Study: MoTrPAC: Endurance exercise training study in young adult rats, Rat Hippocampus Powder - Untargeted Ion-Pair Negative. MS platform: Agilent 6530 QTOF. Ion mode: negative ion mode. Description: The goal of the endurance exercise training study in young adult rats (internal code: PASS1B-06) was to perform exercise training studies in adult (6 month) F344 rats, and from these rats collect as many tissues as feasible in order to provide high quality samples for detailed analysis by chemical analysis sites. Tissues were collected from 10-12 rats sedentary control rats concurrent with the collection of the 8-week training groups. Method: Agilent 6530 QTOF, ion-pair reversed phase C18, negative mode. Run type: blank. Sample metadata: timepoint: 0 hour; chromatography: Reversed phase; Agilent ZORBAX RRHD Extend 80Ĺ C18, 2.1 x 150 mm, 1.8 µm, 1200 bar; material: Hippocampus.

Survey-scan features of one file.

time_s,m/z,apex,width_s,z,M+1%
793,850.058,9.0e2,8,-,-
793,969.045,7.4e2,9,-,-
794,559.024,1.9e3,21,-,-
794,543.021,1.5e3,14,-,-
794,919.044,1.5e3,12,-,-
794,738.048,1.4e3,14,-,-
794,662.037,1.4e3,11,-,-
794,686.041,1.3e3,10,-,-
794,550.014,1.3e3,15,-,-
794,580.033,1.2e3,26,-,-
794,786.036,1.2e3,11,-,-
794,768.041,1.1e3,20,-,-
794,467.017,1.0e3,7,-,-
794,347.011,9.7e2,13,-,-
794,824.045,8.5e2,10,-,-
795,567.023,2.1e3,12,-,-
795,617.033,2.0e3,15,-,-
795,473.006,1.6e3,31,-,-
795,483.010,1.5e3,22,-,-
795,547.021,1.5e3,5,-,-
795,656.042,1.4e3,9,-,-
795,328.199,1.3e3,12,-,-
795,622.036,1.2e3,9,-,-
795,947.059,1.2e3,9,-,-
795,770.047,1.1e3,12,-,-
796,487.018,2.0e3,22,-,-
796,831.049,1.9e3,7,-,-
796,666.048,1.7e3,8,-,-
796,646.033,1.5e3,21,-,-
796,503.014,1.5e3,20,-,-
796,710.041,1.4e3,19,-,-
796,724.043,1.4e3,22,-,-
796,718.054,1.3e3,10,-,-
796,903.048,1.3e3,18,-,-
796,746.044,1.3e3,19,-,-
796,756.038,1.3e3,9,-,-
796,947.041,1.2e3,14,-,-
796,477.021,1.1e3,12,-,-
796,546.028,1.1e3,12,-,-
796,959.053,1.1e3,6,-,-
796,441.011,8.5e2,9,-,-
797,821.035,2.0e3,15,-,-
797,841.029,1.9e3,10,1,58
797,531.027,1.7e3,14,-,-
797,893.049,1.5e3,22,-,-
797,895.059,1.5e3,19,-,-
797,620.035,1.5e3,16,-,-
797,915.040,1.4e3,18,-,-
797,921.050,1.3e3,20,-,-
797,927.056,1.3e3,11,-,-
797,748.034,1.2e3,14,-,-
797,501.022,1.2e3,6,-,-
797,465.016,1.2e3,9,-,-
797,564.021,1.1e3,15,-,-
797,574.021,1.0e3,9,-,-
797,977.049,9.3e2,14,-,-
797,973.060,9.1e2,11,-,-
798,845.039,1.7e3,13,-,-
798,843.044,1.7e3,18,-,-
798,614.029,1.7e3,18,-,-
798,788.042,1.5e3,15,-,-
798,859.036,1.4e3,9,-,-
798,778.048,1.4e3,8,-,-
798,909.057,1.4e3,14,-,-
798,616.030,1.3e3,19,-,-
798,131.945,1.1e3,32,-,-
798,280.159,1.0e3,6,-,-
799,863.051,1.9e3,23,1,52
799,899.046,1.8e3,15,-,-
799,720.048,1.8e3,14,-,-
799,706.041,1.8e3,13,-,-
799,596.018,1.8e3,35,-,-
799,859.046,1.6e3,7,-,-
799,678.036,1.5e3,17,-,-
799,652.032,1.4e3,8,-,-
799,897.045,1.4e3,24,-,-
799,957.054,1.1e3,11,-,-
799,935.050,1.0e3,8,-,-
800,664.032,2.0e3,18,-,-
800,881.054,2.0e3,54,-,-
800,636.026,1.6e3,51,-,-
800,802.045,1.6e3,9,-,-
800,646.024,1.5e3,12,-,-
800,848.043,9.9e2,10,-,-
800,461.016,9.7e2,9,-,-
801,831.043,2.0e3,5,-,-
801,834.053,1.8e3,27,-,-
801,680.041,1.6e3,15,-,-
801,776.050,1.6e3,12,-,-
801,784.042,1.5e3,13,-,-
801,517.007,1.5e3,21,-,-
801,909.036,1.3e3,11,-,-
801,439.353,9.7e2,7,-,-
801,496.305,7.6e2,6,-,-
802,728.037,2.1e3,18,-,-
802,515.009,1.8e3,16,-,-
802,547.013,1.7e3,11,-,-
802,535.016,1.7e3,18,-,-
802,495.008,1.6e3,9,-,-
802,501.013,1.6e3,17,-,-
802,780.037,1.6e3,11,-,-
802,732.049,1.6e3,16,-,-
802,919.052,1.5e3,11,-,-
802,580.028,1.4e3,10,-,-
802,830.050,1.3e3,12,-,-
802,532.020,1.2e3,13,-,-
802,941.071,1.2e3,8,-,-
802,392.983,9.3e2,16,-,-
802,538.020,7.3e2,22,-,-
803,559.014,1.9e3,7,-,-
803,553.015,1.9e3,22,-,-
803,541.017,1.8e3,13,-,-
803,523.014,1.8e3,21,-,-
803,710.049,1.7e3,6,-,-
803,889.055,1.6e3,27,-,-
803,652.037,1.5e3,18,-,-
803,706.052,1.3e3,8,-,-
803,933.060,1.2e3,29,-,-
803,484.276,9.3e2,19,-,-
803,900.039,9.0e2,10,-,-
804,565.019,2.1e3,22,-,-
804,573.014,2.0e3,11,-,-
804,857.049,2.0e3,47,1,62
804,867.051,1.9e3,46,-,-
804,738.051,1.7e3,9,-,-
804,628.038,1.7e3,26,-,-
804,760.036,1.7e3,11,-,-
804,519.018,1.5e3,23,-,-
804,726.039,1.4e3,21,-,-
804,907.059,1.4e3,22,-,-
804,598.039,1.4e3,13,-,-
804,945.047,1.1e3,16,-,-
804,824.063,1.1e3,12,-,-
804,560.029,1.0e3,11,-,-
804,562.027,9.5e2,9,-,-
804,943.065,7.9e2,6,-,-
805,623.035,2.1e3,25,-,-
805,603.029,2.1e3,22,-,-
805,589.022,2.1e3,25,-,-
805,666.037,1.9e3,26,-,-
805,744.048,1.8e3,10,-,-
805,700.035,1.6e3,27,-,-
805,672.039,1.6e3,20,-,-
805,650.028,1.6e3,27,-,-
805,891.060,1.5e3,14,-,-
805,888.055,1.1e3,11,-,-
805,852.049,9.7e2,8,-,-
805,882.056,9.6e2,8,-,-
806,571.017,2.1e3,18,-,-
806,871.055,2.0e3,31,-,-
806,847.047,1.8e3,32,-,-
806,626.027,1.8e3,12,-,-
806,812.038,1.7e3,5,-,-
806,901.052,1.7e3,32,1,52
806,660.037,1.7e3,30,-,-
806,766.046,1.6e3,29,-,-
806,931.053,1.3e3,22,-,-
806,917.058,1.2e3,30,-,-
806,894.045,9.1e2,10,-,-
807,577.025,1.9e3,12,-,-
807,718.034,1.7e3,14,-,-
807,644.038,1.7e3,37,-,-
807,897.055,1.4e3,19,-,-
807,513.022,1.3e3,14,-,-
807,429.020,7.1e2,8,-,-
808,708.041,2.1e3,45,-,-
808,561.027,2.1e3,10,-,-
808,861.056,2.1e3,12,-,-
808,885.058,1.8e3,34,-,-
808,680.030,1.8e3,9,-,-
808,875.060,1.7e3,31,-,-
808,905.055,1.7e3,41,-,-
808,929.064,1.6e3,32,-,-
808,826.030,1.6e3,15,-,-
808,634.037,1.5e3,6,-,-
808,610.036,1.5e3,27,-,-
808,772.044,1.5e3,21,-,-
808,832.047,1.4e3,7,-,-
808,622.030,1.3e3,8,-,-
808,531.024,1.3e3,7,-,-
808,947.074,1.3e3,13,-,-
808,585.328,1.2e3,5,-,-
808,854.066,1.2e3,7,-,-
808,451.000,1.0e3,13,-,-
808,467.009,9.7e2,10,-,-
809,877.055,2.1e3,20,-,-
809,730.041,2.1e3,24,-,-
809,692.042,2.0e3,38,-,-
809,736.040,2.0e3,23,-,-
809,656.049,1.7e3,32,-,-
809,684.040,1.7e3,37,-,-
809,840.047,1.7e3,21,-,-
809,804.041,1.7e3,13,-,-
809,786.049,1.6e3,28,-,-
809,911.045,1.6e3,36,1,69
809,937.059,1.5e3,19,-,-
809,608.034,1.4e3,25,-,-
809,832.060,1.4e3,18,-,-
809,814.056,1.2e3,5,-,-
809,927.061,1.2e3,7,-,-
